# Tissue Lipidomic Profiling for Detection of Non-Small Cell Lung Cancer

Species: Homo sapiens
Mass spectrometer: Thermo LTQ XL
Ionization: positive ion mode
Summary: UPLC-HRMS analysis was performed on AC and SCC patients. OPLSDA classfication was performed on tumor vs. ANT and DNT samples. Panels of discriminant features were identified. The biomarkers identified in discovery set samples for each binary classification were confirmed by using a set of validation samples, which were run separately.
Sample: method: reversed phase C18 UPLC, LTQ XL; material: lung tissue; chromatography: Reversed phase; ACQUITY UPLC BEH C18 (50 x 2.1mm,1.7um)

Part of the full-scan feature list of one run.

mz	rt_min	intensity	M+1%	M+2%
814.5977	14.68	4.5e3	-	-
648.5997	14.73	2.0e4	-	-
868.6845	14.73	1.7e4	61	-
1265.8698	14.73	1.5e4	-	-
672.6345	14.73	1.3e4	37	-
787.6249	14.73	6.8e3	-	-
787.6141	14.73	6.6e3	-	-
800.6264	14.77	2.2e4	-	-
787.6548	14.77	1.7e4	-	-
902.7051	14.77	1.0e4	52	-
817.6856	14.82	1.5e4	54	-
698.6149	14.82	1.2e4	-	-
894.7177	14.82	6.7e3	63	-
840.7325	14.82	6.6e3	-	-
877.7114	14.82	4.7e3	-	-
338.3458	14.86	4.6e4	-	-
790.5700	14.86	1.4e4	36	-
894.6996	14.86	1.2e4	45	-
826.6396	14.86	8.1e3	51	-
904.7399	14.86	7.4e3	58	-
786.6107	14.86	5.7e3	-	-
766.6605	14.86	5.1e3	-	-
885.6689	14.86	5.0e3	-	-
841.7235	14.91	2.0e4	37	-
622.6196	14.91	1.7e4	-	-
876.6895	14.91	1.3e4	74	-
815.6809	14.91	9.6e3	-	-
596.6018	14.91	8.7e3	40	-
674.6131	14.91	7.6e3	36	-
660.6371	14.95	5.0e4	25	-
598.5837	14.95	2.9e4	18	-
872.6426	14.95	1.3e4	-	-
829.7304	14.95	7.0e3	-	-
817.7333	14.95	6.0e3	-	-
1339.9017	15.00	2.8e4	61	-
904.7221	15.00	1.6e4	54	-
823.6726	15.00	1.1e4	-	-
871.6705	15.00	6.6e3	-	-
616.6062	15.00	6.3e3	41	-
871.6525	15.00	6.2e3	-	-
200.4268	15.00	4.7e3	-	-
823.6913	15.00	4.5e3	-	-
619.5346	15.04	3.8e4	17	-
801.7307	15.04	2.9e4	53	-
834.6453	15.04	2.7e4	33	-
776.6635	15.04	2.5e4	36	-
801.6677	15.04	2.5e4	54	11
872.6586	15.04	1.3e4	40	-
801.6294	15.04	9.8e3	51	-
801.7724	15.04	8.9e3	-	-
638.6140	15.04	6.4e3	-	-
801.7633	15.04	5.8e3	-	-
624.5969	15.04	5.2e3	-	-
846.7125	15.09	6.0e4	-	-
758.6149	15.09	3.5e4	28	10
664.6298	15.09	2.0e4	27	-
808.6288	15.09	1.7e4	34	-
828.7273	15.09	8.2e3	-	-
834.6599	15.09	6.3e3	-	-
406.3320	15.09	5.2e3	-	-
824.6989	15.09	4.0e3	-	-
830.7185	15.13	5.9e4	-	-
784.6302	15.13	1.4e4	47	-
810.6432	15.13	1.0e4	-	-
800.6970	15.13	1.0e4	-	-
692.6238	15.13	8.9e3	-	-
873.6449	15.13	6.6e3	-	-
788.6233	15.13	5.5e3	-	-
898.6570	15.13	4.1e3	47	-
648.6656	15.18	2.2e4	43	-
844.6846	15.18	2.1e4	33	-
648.6095	15.18	1.7e4	47	9
845.7053	15.18	5.4e3	-	-
636.6330	15.18	4.8e3	-	-
804.7133	15.22	9.7e3	-	-
871.7208	15.22	6.6e3	-	-
103.1123	15.27	6.0e4	-	-
604.6086	15.27	3.0e4	23	-
870.7003	15.27	1.9e4	49	-
204.0551	15.27	1.5e4	-	-
816.6387	15.27	1.2e4	45	-
896.7138	15.27	1.1e4	39	-
203.9302	15.27	1.1e4	-	-
816.6599	15.27	1.0e4	-	-
648.6544	15.27	9.8e3	-	-
815.9186	15.27	7.1e3	-	-
837.7044	15.27	6.9e3	51	-
815.3005	15.27	6.7e3	-	-
197.2638	15.27	6.7e3	-	-
816.8382	15.27	6.2e3	-	-
815.4435	15.27	5.4e3	114	-
816.1222	15.27	5.0e3	106	-
818.4264	15.27	5.0e3	-	-
816.5816	15.27	4.4e3	-	-
204.1803	15.27	4.2e3	-	-
654.6432	15.27	4.2e3	-	-
815.4358	15.27	4.1e3	150	-
815.6869	15.31	5.3e4	-	-
837.6873	15.31	5.1e4	32	-
815.7483	15.31	4.9e4	52	13
